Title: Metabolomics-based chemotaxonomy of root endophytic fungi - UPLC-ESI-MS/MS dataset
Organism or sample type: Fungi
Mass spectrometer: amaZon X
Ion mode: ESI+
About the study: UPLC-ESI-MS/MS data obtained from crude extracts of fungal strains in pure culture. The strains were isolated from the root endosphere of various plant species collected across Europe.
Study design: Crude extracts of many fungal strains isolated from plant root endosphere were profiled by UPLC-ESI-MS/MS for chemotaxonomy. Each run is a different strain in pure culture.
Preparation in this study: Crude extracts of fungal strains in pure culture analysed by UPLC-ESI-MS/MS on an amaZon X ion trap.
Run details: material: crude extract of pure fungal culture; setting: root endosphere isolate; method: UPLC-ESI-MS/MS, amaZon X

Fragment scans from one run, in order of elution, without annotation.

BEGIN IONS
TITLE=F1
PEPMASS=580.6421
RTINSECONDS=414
290.104 31
379.209 13
397.283 14
415.301 40
426.195 17
444.271 37
462.288 15
508.305 29
526.280 41
527.317 14
544.280 100
545.297 28
562.293 100
563.328 24
END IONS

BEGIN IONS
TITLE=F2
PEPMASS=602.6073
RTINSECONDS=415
351.236 6
375.290 4
377.257 11
395.264 6
437.269 100
438.282 27
439.307 5
455.316 9
522.345 7
523.216 3
566.264 8
567.305 3
584.306 8
585.347 4
END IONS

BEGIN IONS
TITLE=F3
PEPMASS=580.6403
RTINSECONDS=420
279.144 12
290.132 25
379.282 18
408.288 13
415.239 42
426.221 13
444.291 43
508.217 17
526.273 39
527.306 16
544.299 89
545.275 35
562.289 100
563.315 24
END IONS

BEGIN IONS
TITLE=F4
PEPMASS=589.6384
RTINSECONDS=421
181.145 11
209.098 16
268.144 7
293.225 3
293.997 4
321.715 7
322.133 100
323.130 20
381.214 15
382.194 3
393.202 59
394.114 7
476.269 4
506.305 7
END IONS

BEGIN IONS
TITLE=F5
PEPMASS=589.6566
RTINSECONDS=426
181.173 9
209.120 10
268.152 6
293.302 2
294.020 3
322.160 72
323.147 10
365.232 3
381.263 8
393.188 100
394.198 6
478.304 4
506.246 62
563.291 5
END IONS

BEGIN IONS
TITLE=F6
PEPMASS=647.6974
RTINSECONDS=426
412.164 9
557.322 25
558.357 7
575.303 8
585.303 19
601.379 18
603.295 100
604.291 33
605.298 8
611.323 10
619.314 14
629.271 72
630.298 22
631.267 11
END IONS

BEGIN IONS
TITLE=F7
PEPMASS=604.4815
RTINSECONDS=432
290.129 49
426.227 21
444.221 43
446.312 23
462.260 60
474.254 20
490.361 34
500.333 22
508.329 47
526.286 100
527.312 29
544.274 100
568.358 24
586.270 75
END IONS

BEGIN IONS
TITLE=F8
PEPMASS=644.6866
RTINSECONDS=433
331.210 5
419.282 100
420.266 21
437.256 7
479.285 48
480.265 15
496.271 16
497.298 7
548.286 9
566.273 11
567.289 5
584.277 81
585.286 27
626.266 5
END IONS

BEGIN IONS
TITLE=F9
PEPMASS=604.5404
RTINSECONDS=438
290.144 20
322.184 100
395.218 21
407.230 96
408.206 23
437.312 17
462.217 18
490.343 22
508.258 25
526.296 44
544.322 45
585.256 17
586.283 32
587.310 19
END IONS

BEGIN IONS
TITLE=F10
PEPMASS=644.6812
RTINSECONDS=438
417.261 23
418.286 23
419.279 100
420.293 31
477.270 46
478.272 42
479.258 59
496.302 21
582.306 19
583.291 37
584.286 87
585.268 37
617.354 46
627.268 42
END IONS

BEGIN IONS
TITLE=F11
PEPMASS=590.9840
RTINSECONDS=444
209.089 5
322.166 36
323.015 5
323.196 4
381.213 5
393.229 47
394.214 14
478.225 4
505.760 4
506.254 100
507.267 19
563.340 5
571.155 4
573.074 8
END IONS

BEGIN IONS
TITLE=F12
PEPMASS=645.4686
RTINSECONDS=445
419.257 64
479.290 46
504.311 39
557.310 37
584.270 61
585.302 49
599.335 71
601.297 32
603.274 100
617.334 97
618.355 33
627.323 64
628.292 30
629.259 82
END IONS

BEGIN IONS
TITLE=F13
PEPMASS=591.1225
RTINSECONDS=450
209.186 3
321.864 2
322.196 18
323.188 6
393.242 40
394.210 12
478.274 7
506.271 100
507.260 19
563.302 9
571.187 3
END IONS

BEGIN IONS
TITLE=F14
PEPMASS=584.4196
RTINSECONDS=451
266.162 30
343.269 24
362.216 32
396.231 25
414.287 52
419.312 32
460.312 27
478.303 98
496.334 100
547.192 44
549.145 26
565.233 100
566.328 58
567.121 61
END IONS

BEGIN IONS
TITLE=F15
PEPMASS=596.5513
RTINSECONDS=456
419.273 49
420.278 11
436.340 10
437.279 22
479.280 100
480.295 25
497.298 24
498.260 7
518.302 8
536.333 28
537.331 10
560.303 12
578.279 15
579.198 10
END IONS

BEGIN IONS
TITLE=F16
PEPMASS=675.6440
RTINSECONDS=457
585.363 21
586.350 8
603.275 5
613.311 12
629.357 18
630.380 9
631.340 100
632.318 34
633.306 6
639.352 6
647.360 11
648.328 5
657.361 54
658.358 19
END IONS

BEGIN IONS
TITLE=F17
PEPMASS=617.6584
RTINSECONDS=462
181.203 7
209.130 14
294.160 6
296.185 7
322.140 98
323.127 18
392.851 6
393.237 30
394.192 5
409.215 11
421.240 100
422.203 14
534.271 3
599.361 4
END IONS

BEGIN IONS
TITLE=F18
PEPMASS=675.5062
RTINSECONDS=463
419.325 8
420.315 12
508.291 15
585.328 39
586.296 14
603.281 9
613.290 18
629.363 16
630.368 7
631.310 100
632.304 28
647.399 17
657.327 69
658.352 27
END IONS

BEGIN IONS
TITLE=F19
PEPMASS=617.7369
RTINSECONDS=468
181.149 6
209.138 11
296.227 5
322.201 79
323.191 9
393.241 30
409.232 9
421.204 100
422.189 8
506.302 6
534.251 40
598.104 3
599.149 5
601.391 4
END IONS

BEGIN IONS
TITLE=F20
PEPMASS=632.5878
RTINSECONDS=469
290.081 44
444.254 41
462.244 36
482.263 23
490.241 34
508.265 57
526.284 88
527.076 20
544.287 100
596.303 16
603.287 20
613.112 52
614.331 60
615.254 59
END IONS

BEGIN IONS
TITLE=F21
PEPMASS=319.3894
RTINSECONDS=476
187.102 3
205.053 4
217.018 6
231.035 38
232.070 7
249.032 8
255.106 3
257.100 8
265.126 4
267.047 14
283.088 81
284.088 17
301.104 100
302.096 14
END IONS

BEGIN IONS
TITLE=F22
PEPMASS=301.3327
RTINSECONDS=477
187.072 4
215.073 3
217.050 16
227.048 3
231.072 2
241.092 4
255.132 6
257.116 3
265.083 13
283.108 100
284.112 17
END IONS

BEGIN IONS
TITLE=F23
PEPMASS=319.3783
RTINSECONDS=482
187.109 4
205.056 9
217.066 8
231.044 32
232.063 6
249.054 10
255.127 5
257.161 8
265.087 8
267.045 20
283.084 92
284.108 18
301.113 100
302.117 17
END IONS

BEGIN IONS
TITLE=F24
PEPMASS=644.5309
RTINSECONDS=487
319.225 9
359.234 7
419.292 72
420.276 15
437.314 8
479.273 100
480.307 22
484.221 9
497.265 8
584.300 27
585.249 8
608.300 12
626.328 12
627.273 6
END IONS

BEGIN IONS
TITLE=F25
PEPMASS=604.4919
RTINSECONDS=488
290.141 35
388.202 16
444.267 54
446.421 25
462.235 51
490.270 25
508.313 74
509.249 17
526.318 97
527.262 30
544.311 100
545.320 23
586.278 56
587.188 19
END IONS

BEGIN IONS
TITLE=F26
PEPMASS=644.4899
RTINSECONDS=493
333.263 11
393.271 41
394.278 32
417.284 13
418.219 14
419.247 52
420.246 15
437.259 12
477.284 68
478.288 100
479.289 99
480.257 27
583.267 12
584.281 22
END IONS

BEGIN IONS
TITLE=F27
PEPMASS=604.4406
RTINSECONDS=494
250.084 39
359.307 39
368.265 45
444.294 40
462.223 44
507.317 47
524.256 84
525.303 80
526.279 100
542.308 71
543.300 64
544.286 52
585.225 35
586.249 49
END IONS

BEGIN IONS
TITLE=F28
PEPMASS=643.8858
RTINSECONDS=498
319.151 9
393.245 35
394.218 10
417.277 17
419.272 62
420.271 18
477.265 100
478.286 30
479.282 97
480.275 21
484.207 13
566.246 11
584.269 24
627.284 14
END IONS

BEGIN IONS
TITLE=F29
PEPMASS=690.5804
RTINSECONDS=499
372.075 8
373.030 27
374.063 9
375.066 6
602.110 10
628.133 8
654.139 27
655.129 12
656.174 7
670.200 5
671.235 9
672.141 100
673.111 35
674.146 16
END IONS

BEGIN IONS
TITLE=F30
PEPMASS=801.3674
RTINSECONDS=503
410.211 6
412.169 100
413.163 12
465.144 2
739.243 3
747.246 2
763.174 5
764.223 6
765.148 5
766.220 3
781.170 11
782.229 10
783.149 18
784.171 13
END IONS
